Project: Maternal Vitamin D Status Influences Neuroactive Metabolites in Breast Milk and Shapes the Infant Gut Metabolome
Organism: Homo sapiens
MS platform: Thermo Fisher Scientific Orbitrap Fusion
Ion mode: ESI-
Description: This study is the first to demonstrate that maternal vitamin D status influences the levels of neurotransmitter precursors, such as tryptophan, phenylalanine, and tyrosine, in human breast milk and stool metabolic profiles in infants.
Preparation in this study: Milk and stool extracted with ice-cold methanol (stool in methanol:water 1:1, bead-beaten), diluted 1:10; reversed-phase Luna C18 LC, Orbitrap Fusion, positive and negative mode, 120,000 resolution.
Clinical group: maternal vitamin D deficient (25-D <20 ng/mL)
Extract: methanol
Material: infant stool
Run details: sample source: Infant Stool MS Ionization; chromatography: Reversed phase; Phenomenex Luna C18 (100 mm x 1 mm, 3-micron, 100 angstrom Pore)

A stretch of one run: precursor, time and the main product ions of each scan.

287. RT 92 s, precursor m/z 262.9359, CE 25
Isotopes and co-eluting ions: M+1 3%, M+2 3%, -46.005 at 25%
118.9660(60)  144.9453(69)  172.9403(204)  202.0386(37)  202.0500(80)  202.0788(999)
202.1012(111)

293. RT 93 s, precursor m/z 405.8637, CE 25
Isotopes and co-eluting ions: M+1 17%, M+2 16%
158.9783(36)  174.9560(98)  202.0788(999)  202.1012(101)  202.1077(51)  288.9371(37)
290.9345(37)

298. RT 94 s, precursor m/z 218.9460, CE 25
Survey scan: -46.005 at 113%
118.9659(105)  146.9610(115)  150.9374(33)  172.9403(95)  202.0445(61)  202.0788(999)
202.1011(93)  202.1075(40)  202.8883(33)

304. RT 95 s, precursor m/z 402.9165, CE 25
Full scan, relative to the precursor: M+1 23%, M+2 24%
158.9785(149)  174.9560(290)  202.0500(81)  202.0788(999)  202.1010(94)  202.8863(37)
288.9368(327)  289.9384(69)

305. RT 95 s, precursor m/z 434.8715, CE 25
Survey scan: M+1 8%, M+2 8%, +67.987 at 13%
146.9610(35)  174.9560(468)  202.0788(999)  202.1009(114)  202.1080(53)  202.1133(35)
202.8887(37)  288.9367(67)  304.9140(353)

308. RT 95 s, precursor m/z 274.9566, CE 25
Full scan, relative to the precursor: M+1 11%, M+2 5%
130.9834(123)  131.9843(49)  132.9810(57)  145.0981(63)  158.9784(190)  159.9796(80)
160.9761(107)  202.0432(47)  202.0505(78)  202.0788(999)  202.1011(104)  202.1080(42)

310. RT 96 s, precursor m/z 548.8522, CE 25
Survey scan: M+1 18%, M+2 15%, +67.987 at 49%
174.9561(106)  202.0788(999)  202.1012(91)  202.1078(57)  202.8888(30)  288.9367(75)
304.9142(162)  434.8734(55)

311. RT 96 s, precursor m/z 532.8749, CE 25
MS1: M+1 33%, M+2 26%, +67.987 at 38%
174.9560(114)  202.0505(67)  202.0788(999)  202.1009(92)  202.1079(48)  202.8887(32)
288.9367(122)  304.9141(96)  418.8951(73)

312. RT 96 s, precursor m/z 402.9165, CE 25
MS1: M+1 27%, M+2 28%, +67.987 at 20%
158.9785(42)  174.9560(130)  202.0788(999)  202.1009(91)  202.1078(50)  202.8866(43)
288.9369(63)  289.9379(35)  290.9350(52)

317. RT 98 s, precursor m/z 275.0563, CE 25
130.9834(46)  132.9811(51)  145.0981(38)  158.9786(78)  160.9760(69)  202.0788(999)
202.1013(83)  202.1077(59)  275.0567(94)

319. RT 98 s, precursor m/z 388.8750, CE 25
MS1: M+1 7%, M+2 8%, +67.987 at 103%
174.9559(101)  202.0435(54)  202.0788(999)  202.1010(102)  202.1075(49)

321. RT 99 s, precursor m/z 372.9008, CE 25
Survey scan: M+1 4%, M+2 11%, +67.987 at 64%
146.9610(50)  158.9783(45)  174.9560(312)  202.0788(999)  202.1011(102)  202.1075(47)
288.9367(44)  304.9142(151)
